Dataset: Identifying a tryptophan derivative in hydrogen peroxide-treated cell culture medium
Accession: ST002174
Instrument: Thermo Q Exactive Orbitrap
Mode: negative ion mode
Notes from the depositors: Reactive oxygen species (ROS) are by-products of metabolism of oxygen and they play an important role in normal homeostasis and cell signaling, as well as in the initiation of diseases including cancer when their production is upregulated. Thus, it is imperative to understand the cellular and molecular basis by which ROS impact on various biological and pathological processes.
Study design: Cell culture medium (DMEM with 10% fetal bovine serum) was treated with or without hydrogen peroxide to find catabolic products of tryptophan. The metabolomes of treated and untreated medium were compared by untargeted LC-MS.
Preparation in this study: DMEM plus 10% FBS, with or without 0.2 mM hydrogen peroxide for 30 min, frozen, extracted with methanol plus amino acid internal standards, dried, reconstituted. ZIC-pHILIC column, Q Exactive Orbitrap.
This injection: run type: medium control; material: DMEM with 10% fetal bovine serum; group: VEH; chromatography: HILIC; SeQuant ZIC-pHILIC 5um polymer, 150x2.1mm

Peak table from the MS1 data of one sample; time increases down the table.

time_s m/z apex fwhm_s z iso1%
51 241.0841 1.7e5 10 - -
51 239.1048 1.7e5 26 - -
51 255.0999 1.7e5 19 - -
51 176.0821 1.7e5 29 - -
51 89.0134 1.7e5 12 - -
51 164.0569 1.7e5 36 - -
51 227.1046 1.7e5 22 - -
51 139.0503 1.7e5 32 - -
51 147.0303 1.6e5 12 - -
51 176.0570 1.6e5 26 - -
51 119.0352 1.6e5 14 - -
51 191.0567 1.6e5 10 - -
51 140.0455 1.6e5 45 - -
51 193.0724 1.5e5 22 - -
51 189.0886 1.5e5 36 - -
51 182.0464 1.5e5 8 - -
51 164.0457 1.5e5 22 - -
51 218.1043 1.5e5 27 - -
51 108.0322 1.5e5 157 - -
51 199.0620 1.4e5 8 - -
51 94.0400 1.4e5 26 - -
51 223.0733 1.4e5 18 - -
51 149.0823 1.4e5 25 - -
51 117.0447 1.3e5 12 - -
51 224.0938 1.3e5 11 - -
51 197.0826 1.3e5 10 - -
51 242.1045 1.3e5 8 - -
51 217.0838 1.3e5 19 - -
51 232.0836 1.2e5 8 - -
51 205.0725 1.2e5 10 - -
51 179.0568 1.2e5 21 - -
51 178.0726 1.2e5 26 - -
51 226.0731 1.2e5 11 - -
51 240.0888 1.2e5 8 - -
51 115.0291 1.2e5 10 - -
51 264.1003 1.2e5 8 - -
51 180.0770 1.2e5 21 - -
51 172.0509 1.1e5 8 - -
51 178.0614 1.1e5 12 - -
51 154.0612 1.1e5 26 - -
